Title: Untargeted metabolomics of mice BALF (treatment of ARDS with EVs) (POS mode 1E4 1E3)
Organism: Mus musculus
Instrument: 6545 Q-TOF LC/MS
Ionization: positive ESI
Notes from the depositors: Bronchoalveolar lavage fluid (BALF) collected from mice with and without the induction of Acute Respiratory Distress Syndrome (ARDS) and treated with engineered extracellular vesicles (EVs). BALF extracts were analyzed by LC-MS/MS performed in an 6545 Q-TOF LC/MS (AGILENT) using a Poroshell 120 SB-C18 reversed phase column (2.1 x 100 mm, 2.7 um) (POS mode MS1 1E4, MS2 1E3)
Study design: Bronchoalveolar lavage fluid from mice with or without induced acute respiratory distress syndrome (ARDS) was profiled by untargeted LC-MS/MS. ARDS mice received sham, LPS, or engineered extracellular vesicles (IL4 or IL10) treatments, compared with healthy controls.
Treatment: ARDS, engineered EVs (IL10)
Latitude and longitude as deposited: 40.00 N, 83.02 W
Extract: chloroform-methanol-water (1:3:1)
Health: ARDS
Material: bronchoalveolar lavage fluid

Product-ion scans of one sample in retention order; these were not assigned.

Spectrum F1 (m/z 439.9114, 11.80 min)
89.0598 ... 8262
111.0419 ... 5917
133.0872 ... 8421
177.1147 ... 3803
210.1196 ... 10000
221.1382 ... 3542
243.1525 ... 3746
287.1695 ... 5442
348.3901 ... 2855

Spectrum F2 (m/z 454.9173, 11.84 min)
67.0176 ... 205
89.0567 ... 156
111.0420 ... 665
131.0703 ... 347
133.0837 ... 367
144.0785 ... 624
145.0161 ... 99
152.0666 ... 155
177.1142 ... 273
210.1054 ... 114
263.1089 ... 536
314.2006 ... 234
436.0632 ... 161
439.8997 ... 541
440.2358 ... 178
440.9530 ... 98
451.1122 ... 132
454.9186 ... 10000

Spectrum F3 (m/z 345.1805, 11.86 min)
89.0567 ... 64
154.0748 ... 172
248.8006 ... 82
301.8394 ... 120
312.9326 ... 86
313.6924 ... 54
314.0207 ... 114
321.2562 ... 93
327.1126 ... 117
345.1808 ... 10000

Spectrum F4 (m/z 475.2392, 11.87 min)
80.0522 ... 640
145.0185 ... 557
188.0974 ... 263
189.0423 ... 1561
233.0708 ... 3396
277.0961 ... 1956
278.0916 ... 306
303.1124 ... 389
321.1207 ... 621
322.1212 ... 399
415.8704 ... 410
416.2104 ... 1176
430.8869 ... 1013
431.2256 ... 464
435.7669 ... 275
445.2275 ... 3169
445.8956 ... 1088
453.2407 ... 343
459.9065 ... 10000
460.2390 ... 3799
469.1735 ... 275

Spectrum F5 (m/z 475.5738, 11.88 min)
89.0600 ... 1265
143.0557 ... 696
145.0171 ... 2175
189.0450 ... 2537
233.0701 ... 4248
234.0719 ... 1189
260.0884 ... 549
277.0966 ... 2668
278.1029 ... 544
365.1462 ... 670
415.8754 ... 926
416.2101 ... 2030
427.7310 ... 545
430.8838 ... 586
436.2091 ... 601
445.2268 ... 5010
445.8905 ... 1649
459.9027 ... 9380
460.2385 ... 10000
460.9018 ... 695
461.2696 ... 739
463.8897 ... 641

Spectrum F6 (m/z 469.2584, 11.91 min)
468.6524 ... 85
468.8716 ... 103
468.9241 ... 114
469.1484 ... 71
469.2586 ... 10000
469.6994 ... 180

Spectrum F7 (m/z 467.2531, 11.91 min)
67.0161 ... 599
80.0517 ... 90
89.0599 ... 1337
133.0853 ... 286
144.0782 ... 235
175.0942 ... 63
177.1139 ... 96
188.0979 ... 214
188.1102 ... 133
189.0422 ... 80
196.0834 ... 97
210.1150 ... 150
221.1374 ... 61
222.1410 ... 85
240.1194 ... 206
285.1459 ... 96
331.1673 ... 65
353.1810 ... 88
409.2030 ... 62
417.2227 ... 63
453.2443 ... 67
467.2515 ... 10000

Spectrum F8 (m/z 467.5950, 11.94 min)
58.0407 ... 924
67.0158 ... 5581
73.0295 ... 1194
89.0591 ... 10000
90.0650 ... 1587
133.0849 ... 5581
144.0772 ... 4101
155.0693 ... 795
166.0926 ... 1426
177.1141 ... 4199
177.2087 ... 786
223.1424 ... 869
259.0818 ... 783
262.1226 ... 973
265.1620 ... 1436
277.0939 ... 2006
329.1713 ... 1148
392.1850 ... 785
430.8719 ... 1097
432.0367 ... 1155
453.3443 ... 769

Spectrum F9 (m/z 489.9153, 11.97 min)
89.0617 ... 54
210.1121 ... 100
258.1556 ... 127
438.6528 ... 144
457.0717 ... 62
459.8994 ... 125
468.2513 ... 205
474.5798 ... 2344
474.9162 ... 800
475.2508 ... 244
489.9167 ... 10000

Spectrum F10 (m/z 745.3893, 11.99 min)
100.9921 ... 65
678.8998 ... 185
718.4106 ... 118
722.3856 ... 947
722.8884 ... 1175
723.3762 ... 68
727.2684 ... 56
736.3806 ... 53
739.3468 ... 162
741.4225 ... 202
741.9396 ... 186
743.7980 ... 183
745.3884 ... 10000

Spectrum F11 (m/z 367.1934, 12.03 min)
155.1001 ... 185
226.9730 ... 98
249.7981 ... 214
264.1419 ... 180
265.1657 ... 68
367.1941 ... 10000

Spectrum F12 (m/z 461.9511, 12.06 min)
73.0273 ... 62
89.0599 ... 173
133.0875 ... 437
177.1131 ... 307
199.1268 ... 278
221.1394 ... 353
243.1527 ... 735
265.1635 ... 395
309.1933 ... 169
309.3408 ... 184
311.2051 ... 56
323.8654 ... 51
331.1994 ... 199
353.2204 ... 55
375.2297 ... 83
408.7618 ... 64
421.1906 ... 79
461.9515 ... 10000

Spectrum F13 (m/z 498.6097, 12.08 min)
441.4796 ... 71
469.8147 ... 58
470.3416 ... 76
477.2596 ... 61
482.5910 ... 55
491.9431 ... 137
494.8990 ... 67
498.6082 ... 10000

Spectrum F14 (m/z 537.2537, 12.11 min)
468.2841 ... 78
490.7370 ... 193
504.2516 ... 207
504.9680 ... 305
519.6335 ... 290
521.2446 ... 199
521.6024 ... 57
526.5884 ... 373
537.2529 ... 10000

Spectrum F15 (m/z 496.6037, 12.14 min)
133.0864 ... 76
166.0920 ... 143
177.1102 ... 145
210.1110 ... 91
279.8405 ... 219
359.2008 ... 211
466.0497 ... 96
466.9390 ... 77
474.7805 ... 74
482.2935 ... 168
491.3027 ... 303
496.6033 ... 10000

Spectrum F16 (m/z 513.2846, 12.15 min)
177.1137 ... 54
210.1160 ... 85
513.2844 ... 10000

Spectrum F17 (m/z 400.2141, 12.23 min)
200.0901 ... 201
210.1155 ... 209
375.0206 ... 77
391.2081 ... 123
394.7010 ... 155
394.8312 ... 83
395.9545 ... 194
396.7214 ... 239
400.2126 ... 10000

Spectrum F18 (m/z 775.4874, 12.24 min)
89.0599 ... 132
111.0717 ... 172
168.1094 ... 238
177.1146 ... 120
545.3482 ... 65
703.0898 ... 74
722.1072 ... 144
728.6472 ... 54
744.9576 ... 94
745.4703 ... 68
756.3749 ... 272
761.8416 ... 522
769.8884 ... 267
772.1487 ... 150
772.3313 ... 262
772.4265 ... 58
772.4868 ... 172
773.0875 ... 118
773.3807 ... 269
773.6434 ... 235
775.4872 ... 10000

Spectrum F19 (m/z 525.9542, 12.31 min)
89.0598 ... 137
102.0713 ... 194
221.1371 ... 93
243.1535 ... 84
254.1460 ... 130
265.1706 ... 85
300.1739 ... 161
300.1939 ... 86
304.0522 ... 106
310.0777 ... 112
317.7042 ... 138
344.2187 ... 110
447.2292 ... 78
505.9672 ... 149
506.3210 ... 184
515.1459 ... 80
519.6513 ... 62
519.9547 ... 163
520.6448 ... 520
520.9840 ... 185
525.9555 ... 10000

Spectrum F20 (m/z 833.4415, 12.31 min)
479.1763 ... 155
625.3735 ... 88
674.9633 ... 229
788.9326 ... 59
810.4365 ... 1124
810.9409 ... 1327
811.4452 ... 232
812.0974 ... 53
823.0476 ... 162
823.9316 ... 118
825.1235 ... 101
826.8372 ... 236
829.2985 ... 108
833.4421 ... 10000

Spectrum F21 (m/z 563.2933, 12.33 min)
189.0437 ... 732
233.0706 ... 2117
277.0962 ... 703
303.1170 ... 482
460.2376 ... 478
474.5806 ... 1005
474.9072 ... 417
483.9277 ... 458
489.5861 ... 392
503.9264 ... 413
504.2661 ... 610
512.9342 ... 555
518.6057 ... 1110
533.2864 ... 2401
533.6169 ... 2937
533.9468 ... 674
547.9563 ... 10000
548.0432 ... 432
548.2906 ... 8823
548.6252 ... 5093
548.9581 ... 508
563.3016 ... 439

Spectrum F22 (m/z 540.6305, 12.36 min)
74.0297 ... 179
102.0695 ... 236
133.0857 ... 90
199.1247 ... 162
219.1222 ... 102
221.1372 ... 111
287.1828 ... 141
300.1801 ... 110
314.8637 ... 180
342.1914 ... 114
361.7282 ... 123
501.3268 ... 61
516.5367 ... 98
520.6499 ... 132
520.9597 ... 138
535.3242 ... 413
535.3621 ... 263
540.6323 ... 10000

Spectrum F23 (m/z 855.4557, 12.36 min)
721.7931 ... 72
832.4485 ... 1111
832.8767 ... 76
832.9513 ... 385
833.4573 ... 110
845.2482 ... 55
846.4578 ... 55
848.6349 ... 258
851.3953 ... 93
855.4557 ... 10000

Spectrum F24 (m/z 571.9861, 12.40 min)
550.6497 ... 51
556.6230 ... 61
557.3060 ... 70
571.9868 ... 10000

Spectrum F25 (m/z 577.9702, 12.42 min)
221.1429 ... 92
392.4491 ... 54
412.9456 ... 90
479.8380 ... 141
508.2746 ... 83
549.8525 ... 62
556.3096 ... 82
557.3199 ... 152
557.6595 ... 181
557.9974 ... 178
558.3303 ... 89
558.3827 ... 65
559.3445 ... 143
559.3682 ... 88
562.6300 ... 1887
562.9670 ... 699
563.2997 ... 455
563.3374 ... 292
563.6423 ... 190
567.9894 ... 278
571.9601 ... 170
577.9707 ... 10000

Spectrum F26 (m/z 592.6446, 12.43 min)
145.0175 ... 303
189.0435 ... 350
190.0465 ... 268
233.0695 ... 1461
277.0955 ... 1005
474.5727 ... 382
504.2629 ... 431
504.5891 ... 280
518.9429 ... 264
533.2812 ... 341
547.9597 ... 438
548.2912 ... 537
552.2745 ... 273
557.2897 ... 284
562.6292 ... 1332
562.9730 ... 768
570.9821 ... 606
577.3074 ... 9404
577.6412 ... 10000
577.9768 ... 3738
578.0749 ... 272
578.3090 ... 800

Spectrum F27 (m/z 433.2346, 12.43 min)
89.0601 ... 2154
100.1111 ... 704
111.0440 ... 712
122.0585 ... 541
131.0590 ... 441
133.0549 ... 432
133.0844 ... 1277
144.0754 ... 716
152.0598 ... 464
174.0704 ... 411
177.1107 ... 852
189.0436 ... 363
200.0954 ... 400
217.0890 ... 663
219.0834 ... 1414
233.0719 ... 900
240.1069 ... 769
277.0953 ... 368
359.8360 ... 805
416.3492 ... 513
422.2149 ... 686
433.2322 ... 10000

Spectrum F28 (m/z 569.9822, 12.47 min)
87.0457 ... 204
133.0880 ... 137
166.0925 ... 161
177.1115 ... 103
541.0038 ... 120
550.2533 ... 162
550.3403 ... 181
550.6699 ... 131
560.2901 ... 108
564.6702 ... 370
565.0114 ... 113
569.9810 ... 10000

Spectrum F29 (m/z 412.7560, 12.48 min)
89.0594 ... 620
102.0641 ... 191
124.0818 ... 318
133.0880 ... 518
155.1006 ... 333
168.1078 ... 183
177.1135 ... 486
199.1264 ... 417
221.1393 ... 983
243.1509 ... 368
250.8260 ... 221
265.1657 ... 1054
279.8393 ... 389
280.1740 ... 547
294.8496 ... 212
309.1880 ... 408
323.8567 ... 225
324.2053 ... 418
331.9383 ... 231
368.9605 ... 187
371.2283 ... 205
412.7549 ... 10000

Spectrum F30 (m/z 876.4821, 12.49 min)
83.0618 ... 67
572.3618 ... 63
811.7750 ... 74
812.1766 ... 148
842.1981 ... 56
844.4677 ... 124
854.4603 ... 137
855.3160 ... 170
864.2490 ... 70
867.2369 ... 82
874.6200 ... 145
876.4841 ... 10000

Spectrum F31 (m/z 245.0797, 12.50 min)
84.9589 ... 10000
93.0691 ... 5430
132.0960 ... 9062
187.9467 ... 3748
227.0436 ... 3083

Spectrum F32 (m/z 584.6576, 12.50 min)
177.1068 ... 158
234.7892 ... 224
522.0650 ... 168
564.6653 ... 410
564.9926 ... 291
577.9901 ... 147
584.6573 ... 10000

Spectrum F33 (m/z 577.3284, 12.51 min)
89.0592 ... 145
199.1255 ... 76
205.0987 ... 143
216.8947 ... 162
221.1349 ... 93
233.7889 ... 149
307.1727 ... 107
395.2224 ... 121
527.2852 ... 100
555.6417 ... 153
555.9695 ... 78
557.6559 ... 186
562.6379 ... 135
571.9981 ... 110
577.3286 ... 10000

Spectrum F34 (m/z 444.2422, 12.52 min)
59.0505 ... 381
73.0276 ... 371
80.0523 ... 371
89.0590 ... 1794
111.0433 ... 402
131.0564 ... 812
133.0866 ... 749
140.0302 ... 444
144.0716 ... 394
166.0928 ... 467
188.1048 ... 341
196.0875 ... 775
205.0957 ... 447
233.0706 ... 316
240.1065 ... 335
254.1369 ... 424
255.1393 ... 350
262.1270 ... 382
263.1099 ... 607
433.4786 ... 307
433.7373 ... 444
444.2404 ... 10000

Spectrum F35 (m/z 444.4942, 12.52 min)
67.0162 ... 568
73.0278 ... 802
73.0644 ... 620
80.0531 ... 690
87.0461 ... 373
89.0585 ... 1940
131.0587 ... 555
132.0582 ... 367
133.0874 ... 1434
141.0745 ... 587
144.0809 ... 404
147.0653 ... 406
166.0891 ... 507
174.0713 ... 417
177.1109 ... 490
189.0489 ... 459
195.0586 ... 418
196.0833 ... 580
277.0959 ... 569
425.7278 ... 371
433.7209 ... 444
444.4899 ... 10000

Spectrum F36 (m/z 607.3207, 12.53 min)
201.1114 ... 52
343.8372 ... 69
360.9620 ... 187
532.2254 ... 118
562.0499 ... 67
575.1937 ... 129
586.4658 ... 60
586.6790 ... 155
587.0129 ... 154
587.3428 ... 308
587.6875 ... 153
591.2643 ... 166
591.9794 ... 1561
592.3159 ... 1042
592.6497 ... 57
592.6700 ... 51
594.6304 ... 57
599.2561 ... 177
601.3320 ... 91
605.2665 ... 228
607.3209 ... 10000

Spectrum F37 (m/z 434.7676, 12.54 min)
89.0579 ... 285
117.0903 ... 144
124.0804 ... 126
133.0860 ... 175
144.0762 ... 123
155.0998 ... 127
177.1094 ... 145
199.1228 ... 270
221.1398 ... 368
222.1457 ... 147
243.1519 ... 439
265.1641 ... 586
287.1753 ... 336
294.8514 ... 390
309.1917 ... 392
309.8623 ... 179
340.2023 ... 170
362.2229 ... 108
397.2523 ... 134
425.3636 ... 130
429.9877 ... 184
434.7668 ... 10000

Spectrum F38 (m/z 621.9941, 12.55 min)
102.0679 ... 266
145.0161 ... 336
233.0686 ... 672
277.0982 ... 329
321.1236 ... 287
544.2731 ... 264
547.9568 ... 310
556.6360 ... 369
562.6258 ... 217
562.9611 ... 350
577.3047 ... 518
577.6404 ... 612
585.9709 ... 317
591.9821 ... 1638
592.3163 ... 969
592.6508 ... 373
597.6355 ... 221
606.6588 ... 10000
606.7713 ... 371
606.9927 ... 9800
607.3290 ... 3684
607.6588 ... 554

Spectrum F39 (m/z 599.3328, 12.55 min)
468.7657 ... 168
579.3264 ... 388
579.3564 ... 174
579.6847 ... 189
580.0132 ... 202
593.6734 ... 172
594.6790 ... 147
599.3329 ... 10000

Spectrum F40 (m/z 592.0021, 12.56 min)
87.0448 ... 183
89.0599 ... 216
133.0905 ... 243
257.8163 ... 154
374.9654 ... 95
410.2541 ... 144
548.2979 ... 93
562.6451 ... 148
565.7198 ... 98
570.3077 ... 325
572.3396 ... 345
577.3027 ... 338
577.6357 ... 155
579.7022 ... 192
580.3313 ... 225
582.7700 ... 240
586.7037 ... 137
592.0002 ... 10000

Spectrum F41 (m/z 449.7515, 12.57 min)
89.0605 ... 428
133.0880 ... 146
232.1284 ... 261
233.1329 ... 234
233.7886 ... 252
254.1440 ... 206
279.8419 ... 180
309.6900 ... 245
324.1635 ... 54
412.2401 ... 66
427.7325 ... 248
438.7340 ... 294
445.7684 ... 118
446.0190 ... 225
446.2564 ... 334
449.7513 ... 10000

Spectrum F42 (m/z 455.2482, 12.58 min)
133.0853 ... 92
155.1003 ... 126
221.1060 ... 152
263.1370 ... 131
287.1762 ... 119
340.6935 ... 99
350.1214 ... 108
424.3695 ... 219
433.0567 ... 88
440.2714 ... 104
440.4970 ... 96
444.2367 ... 127
448.5128 ... 72
450.7647 ... 106
451.2591 ... 442
451.5060 ... 207
455.2490 ... 10000

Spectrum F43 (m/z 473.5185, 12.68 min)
89.0577 ... 109
133.0872 ... 177
221.1091 ... 286
221.1411 ... 217
250.7927 ... 141
273.1579 ... 110
287.7962 ... 103
336.9357 ... 153
359.2001 ... 182
389.8895 ... 128
439.2459 ... 77
441.1291 ... 88
441.1659 ... 232
446.7383 ... 74
459.3753 ... 183
465.1945 ... 100
467.8836 ... 214
467.9969 ... 94
468.5137 ... 232
468.5635 ... 254
468.7808 ... 178
473.5203 ... 10000

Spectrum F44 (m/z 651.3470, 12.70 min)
629.6863 ... 104
631.3690 ... 103
636.0103 ... 995
636.3431 ... 546
636.6795 ... 580
636.7993 ... 58
637.0031 ... 99
646.0928 ... 51
648.2983 ... 273
648.4070 ... 80
649.6184 ... 74
651.3487 ... 10000

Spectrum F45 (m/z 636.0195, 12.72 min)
133.0842 ... 230
177.1136 ... 187
276.1564 ... 236
306.1549 ... 186
498.2757 ... 266
614.3399 ... 353
614.6708 ... 318
616.0237 ... 540
616.7065 ... 207
617.3527 ... 115
620.6720 ... 190
621.3377 ... 274
621.6653 ... 124
631.4958 ... 249
636.0217 ... 10000

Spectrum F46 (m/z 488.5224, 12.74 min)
67.0151 ... 883
68.0159 ... 379
73.0629 ... 491
89.0595 ... 3083
91.0620 ... 292
131.0615 ... 530
133.0855 ... 1746
144.0794 ... 562
166.0889 ... 714
168.1125 ... 385
174.0749 ... 576
177.1131 ... 325
196.0834 ... 371
226.0988 ... 363
262.1347 ... 368
348.6805 ... 266
408.1660 ... 244
467.2481 ... 309
476.7343 ... 278
477.2573 ... 450
477.4515 ... 275
488.5160 ... 10000

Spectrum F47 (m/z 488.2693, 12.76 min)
87.0448 ... 100
131.0699 ... 75
196.0781 ... 135
257.1933 ... 122
287.1699 ... 187
335.6764 ... 65
363.2215 ... 191
381.2168 ... 107
386.2218 ... 217
395.2182 ... 86
473.7914 ... 113
477.2545 ... 122
477.7485 ... 225
479.4118 ... 68
483.0457 ... 69
483.2793 ... 155
483.5607 ... 105
483.7752 ... 86
484.5314 ... 243
484.7767 ... 149
488.2695 ... 10000

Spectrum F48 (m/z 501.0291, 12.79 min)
67.0153 ... 1083
73.0298 ... 583
73.0656 ... 482
80.0529 ... 486
89.0590 ... 1997
124.0796 ... 354
133.0871 ... 1521
144.0800 ... 746
180.0784 ... 244
188.0992 ... 412
210.1127 ... 457
233.0729 ... 263
456.9905 ... 388
466.7511 ... 239
477.5027 ... 337
478.0076 ... 334
487.0190 ... 281
488.7667 ... 465
489.0186 ... 319
490.2567 ... 325
492.5074 ... 742
501.0274 ... 10000

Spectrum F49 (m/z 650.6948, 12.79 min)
212.1330 ... 126
322.1971 ... 97
441.2542 ... 123
471.7922 ... 85
554.0530 ... 78
588.6038 ... 167
600.3058 ... 332
610.8656 ... 121
621.3546 ... 90
627.9402 ... 109
629.0113 ... 541
634.6650 ... 80
636.0123 ... 709
636.3408 ... 186
636.5476 ... 266
637.6948 ... 83
644.8693 ... 106
647.3626 ... 333
647.4485 ... 94
648.7692 ... 332
650.6953 ... 10000

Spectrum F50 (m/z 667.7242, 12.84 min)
177.1123 ... 148
188.1030 ... 97
199.1223 ... 206
233.0665 ... 61
254.1381 ... 65
309.1916 ... 58
486.7817 ... 50
503.2976 ... 51
548.3433 ... 63
578.6412 ... 101
617.3469 ... 129
638.6954 ... 102
651.6874 ... 67
652.0113 ... 232
653.0045 ... 200
661.7178 ... 158
664.8727 ... 63
667.7280 ... 10000

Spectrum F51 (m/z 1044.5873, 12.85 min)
949.8306 ... 175
974.6840 ... 96
991.5554 ... 71
1035.5586 ... 57
1042.5339 ... 213
1044.5876 ... 10000

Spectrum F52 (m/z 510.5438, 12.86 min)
67.0156 ... 3217
73.0643 ... 3236
80.0552 ... 2599
89.0602 ... 10000
117.0905 ... 1874
124.0803 ... 2046
131.0665 ... 1903
133.0873 ... 5426
144.0761 ... 2306
146.0955 ... 1341
155.0686 ... 1306
166.0912 ... 2690
168.1085 ... 1183
177.1113 ... 2619
188.1064 ... 3366
195.0621 ... 1321
221.1410 ... 893
233.0748 ... 944
240.1091 ... 1142
351.1794 ... 1533
402.8128 ... 1159
499.5212 ... 2862

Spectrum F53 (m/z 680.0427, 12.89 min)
67.0129 ... 161
133.0873 ... 106
221.1367 ... 148
240.1160 ... 250
242.2415 ... 146
571.6816 ... 122
615.6970 ... 207
619.4523 ... 341
624.1432 ... 344
643.9130 ... 346
650.6518 ... 347
656.7100 ... 130
658.3642 ... 379
660.0549 ... 299
662.8889 ... 129
663.6580 ... 141
665.3619 ... 564
665.6905 ... 457
668.6335 ... 119
669.0594 ... 222
670.2754 ... 348
680.0427 ... 10000

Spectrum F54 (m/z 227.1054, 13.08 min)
58.9586 ... 6050
84.9607 ... 10000
84.9914 ... 244
85.0618 ... 512
110.9738 ... 2327
124.9934 ... 2549
125.0603 ... 346
129.0238 ... 1407
137.0233 ... 322
139.8899 ... 3037
149.1002 ... 2642
150.9087 ... 1586
158.9191 ... 647
159.1564 ... 2439
167.1096 ... 2520
167.1351 ... 294
176.9543 ... 4749
176.9843 ... 2070
181.1085 ... 2130
194.9361 ... 2815

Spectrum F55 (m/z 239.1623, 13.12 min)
57.0323 ... 10000
59.0499 ... 2617
70.9757 ... 4470
84.9571 ... 1945
98.9729 ... 1639
105.0326 ... 2671
107.0847 ... 1029
113.9741 ... 3835
139.0069 ... 2637
160.9404 ... 2820
161.9397 ... 1526
163.0762 ... 1329
173.0115 ... 1919
174.9527 ... 2426
183.0977 ... 1968
187.9783 ... 2095
188.9294 ... 3337
192.9149 ... 969
213.0388 ... 3618
222.0107 ... 938
233.0469 ... 2778
239.1609 ... 5439

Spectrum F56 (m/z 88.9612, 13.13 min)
56.9417 ... 3275
57.0330 ... 5990
57.0676 ... 6288
60.9486 ... 5591
70.9808 ... 10000

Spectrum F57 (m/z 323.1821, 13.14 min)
117.0558 ... 621
123.0805 ... 378
130.0771 ... 451
145.1165 ... 245
165.0913 ... 421
217.1271 ... 365
244.1931 ... 484
258.9214 ... 499
258.9525 ... 188
263.1919 ... 150
278.1630 ... 250
283.1843 ... 457
290.9192 ... 123
291.0275 ... 453
291.0555 ... 894
291.3579 ... 129
291.9252 ... 338
292.0465 ... 403
300.9212 ... 544
305.1305 ... 274
307.1097 ... 511
323.1862 ... 10000

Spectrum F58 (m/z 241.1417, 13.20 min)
84.9595 ... 4761
105.0351 ... 7939
105.0887 ... 164
117.0249 ... 423
123.0786 ... 2281
130.9457 ... 1290
162.9883 ... 5239
163.0150 ... 438
168.0528 ... 1428
170.9306 ... 1205
190.9387 ... 3989
190.9962 ... 1043
212.8658 ... 2283
228.0821 ... 2052
241.1411 ... 10000

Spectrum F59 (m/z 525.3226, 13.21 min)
125.0582 ... 335
176.0983 ... 231
193.0870 ... 244
209.0784 ... 301
223.0894 ... 239
266.1730 ... 1611
282.1391 ... 10000
282.2031 ... 1072
295.1952 ... 218
423.1546 ... 400
433.9775 ... 240
445.7567 ... 236
460.9730 ... 224
507.3132 ... 204
508.1046 ... 281
525.3220 ... 7837

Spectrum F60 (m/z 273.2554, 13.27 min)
106.0837 ... 222
141.0899 ... 311
211.1670 ... 226
212.9475 ... 499
214.9699 ... 232
226.8999 ... 289
227.0708 ... 197
228.1962 ... 1904
228.2367 ... 92
230.0930 ... 64
237.1483 ... 826
240.9190 ... 191
241.1075 ... 399
241.1259 ... 397
241.9178 ... 138
241.9934 ... 100
247.8288 ... 54
265.0726 ... 89
273.2550 ... 10000
